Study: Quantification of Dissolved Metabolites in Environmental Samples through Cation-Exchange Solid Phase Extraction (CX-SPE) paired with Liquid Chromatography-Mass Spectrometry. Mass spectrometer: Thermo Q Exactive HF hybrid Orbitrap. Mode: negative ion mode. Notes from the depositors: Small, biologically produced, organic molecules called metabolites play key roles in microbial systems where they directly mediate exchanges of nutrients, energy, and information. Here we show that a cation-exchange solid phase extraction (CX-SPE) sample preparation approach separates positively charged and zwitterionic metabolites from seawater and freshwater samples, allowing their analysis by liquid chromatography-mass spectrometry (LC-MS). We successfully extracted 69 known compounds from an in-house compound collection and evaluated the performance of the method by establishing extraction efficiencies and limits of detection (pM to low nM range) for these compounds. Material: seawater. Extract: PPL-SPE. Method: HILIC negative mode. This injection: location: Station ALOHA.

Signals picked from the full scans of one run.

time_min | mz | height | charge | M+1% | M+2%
2.23 | 297.135 | 3.4e5 | - | - | -
2.23 | 295.120 | 3.3e5 | - | - | -
2.23 | 241.072 | 3.3e5 | - | - | -
2.23 | 257.104 | 3.3e5 | - | - | -
2.23 | 167.087 | 3.2e5 | - | - | -
2.23 | 309.099 | 3.2e5 | - | - | -
2.23 | 281.104 | 3.2e5 | - | - | -
2.23 | 367.141 | 3.1e5 | - | - | -
2.23 | 365.125 | 2.9e5 | - | - | -
2.23 | 239.093 | 2.8e5 | - | - | -
2.23 | 339.109 | 2.8e5 | - | - | -
2.23 | 309.135 | 2.7e5 | - | - | -
2.24 | 121.029 | 2.2e6 | - | - | -
2.24 | 243.088 | 6.7e5 | - | - | -
2.24 | 159.102 | 6.3e5 | - | - | -
2.24 | 143.071 | 6.0e5 | - | - | -
2.24 | 157.050 | 5.4e5 | - | - | -
2.24 | 295.140 | 5.3e5 | - | - | -
2.24 | 229.072 | 4.5e5 | - | - | -
2.24 | 129.055 | 4.4e5 | - | - | -
2.24 | 227.093 | 4.2e5 | - | - | -
2.24 | 325.130 | 3.8e5 | 1 | 29 | -
2.24 | 177.077 | 3.7e5 | - | - | -
2.24 | 271.167 | 3.7e5 | - | - | -
2.24 | 285.099 | 3.6e5 | - | - | -
2.24 | 283.119 | 3.4e5 | - | - | -
2.24 | 255.088 | 3.4e5 | - | - | -
2.24 | 353.125 | 3.4e5 | - | - | -
2.24 | 271.119 | 3.3e5 | - | - | -
2.24 | 299.114 | 3.2e5 | - | - | -
2.24 | 241.109 | 3.2e5 | - | - | -
2.24 | 138.019 | 3.1e5 | - | - | -
2.24 | 379.141 | 3.0e5 | - | - | -
2.24 | 225.077 | 3.0e5 | - | - | -
2.24 | 201.077 | 3.0e5 | - | - | -
2.24 | 283.083 | 2.9e5 | - | - | -
2.24 | 341.125 | 2.9e5 | - | - | -
2.24 | 215.092 | 2.9e5 | - | - | -
2.24 | 351.109 | 2.9e5 | - | - | -
2.24 | 217.072 | 2.9e5 | - | - | -
2.26 | 251.114 | 4.8e5 | - | - | -
2.26 | 186.113 | 3.8e5 | - | - | -
2.32 | 87.044 | 4.6e5 | - | - | -
2.33 | 145.051 | 6.3e5 | - | - | -
2.38 | 61.987 | 2.2e6 | - | - | -
2.38 | 169.098 | 5.6e5 | - | - | -
2.38 | 236.906 | 2.9e5 | - | - | -
2.41 | 377.143 | 3.0e5 | - | - | -
2.57 | 75.008 | 8.0e5 | - | - | -
2.58 | 122.035 | 2.9e5 | - | - | -
2.62 | 114.935 | 3.5e5 | - | - | -
2.71 | 61.987 | 2.3e6 | - | - | -
2.73 | 124.991 | 1.1e6 | - | - | -
2.73 | 96.959 | 7.7e5 | - | - | -
2.79 | 131.035 | 3.8e5 | - | - | -
2.79 | 122.035 | 2.9e5 | - | - | -
2.85 | 114.935 | 4.5e6 | 1 | 2 | 46
2.85 | 132.867 | 6.1e5 | - | - | -
2.85 | 123.901 | 5.1e5 | - | - | -
2.85 | 134.864 | 3.8e5 | - | - | -
2.85 | 169.834 | 3.5e5 | - | - | -
2.87 | 337.907 | 9.7e5 | 1 | 4 | 46
2.87 | 167.836 | 3.2e5 | - | - | -
2.96 | 66.009 | 2.9e5 | - | - | -
3.10 | 130.063 | 4.0e5 | - | - | -
3.15 | 129.060 | 7.3e6 | - | - | -
3.21 | 61.001 | 3.7e5 | - | - | -
3.30 | 106.040 | 1.2e7 | 1 | 5 | 1
3.30 | 107.035 | 1.9e6 | 1 | 5 | -
3.30 | 91.029 | 1.5e6 | - | - | -
3.30 | 82.040 | 1.2e6 | - | - | -
3.30 | 132.056 | 1.1e6 | 1 | 8 | 4
3.30 | 92.024 | 9.6e5 | - | - | -
3.30 | 145.051 | 8.2e5 | - | - | -
3.30 | 120.056 | 7.5e5 | 1 | 10 | 6
3.30 | 121.051 | 6.2e5 | 1 | 7 | -
3.30 | 130.040 | 6.1e5 | 1 | 8 | 10
3.30 | 105.045 | 5.9e5 | - | - | -
3.30 | 133.051 | 5.3e5 | 1 | 8 | 21
3.30 | 118.040 | 5.1e5 | - | - | -
3.30 | 136.051 | 5.0e5 | - | - | -
3.30 | 131.035 | 5.0e5 | 1 | 12 | 30
3.30 | 163.062 | 5.0e5 | 1 | 7 | -
3.30 | 110.035 | 4.8e5 | - | - | -
3.30 | 134.035 | 4.4e5 | - | - | -
3.30 | 171.067 | 4.4e5 | - | - | -
3.30 | 147.067 | 3.8e5 | - | - | -
3.30 | 150.067 | 3.7e5 | - | - | -
3.30 | 122.035 | 3.3e5 | - | - | -
3.30 | 186.078 | 3.2e5 | - | - | -
3.30 | 159.067 | 3.1e5 | - | - | -
3.30 | 95.024 | 3.0e5 | - | - | -
3.30 | 138.066 | 3.0e5 | - | - | -
3.30 | 66.009 | 2.9e5 | - | - | -
3.30 | 96.056 | 2.9e5 | - | - | -
3.30 | 107.024 | 2.8e5 | - | - | -
3.33 | 96.976 | 6.9e5 | - | - | -
3.38 | 137.035 | 3.7e5 | 1 | 8 | -
3.43 | 61.987 | 2.4e6 | - | - | -
3.48 | 114.935 | 6.3e5 | - | - | -
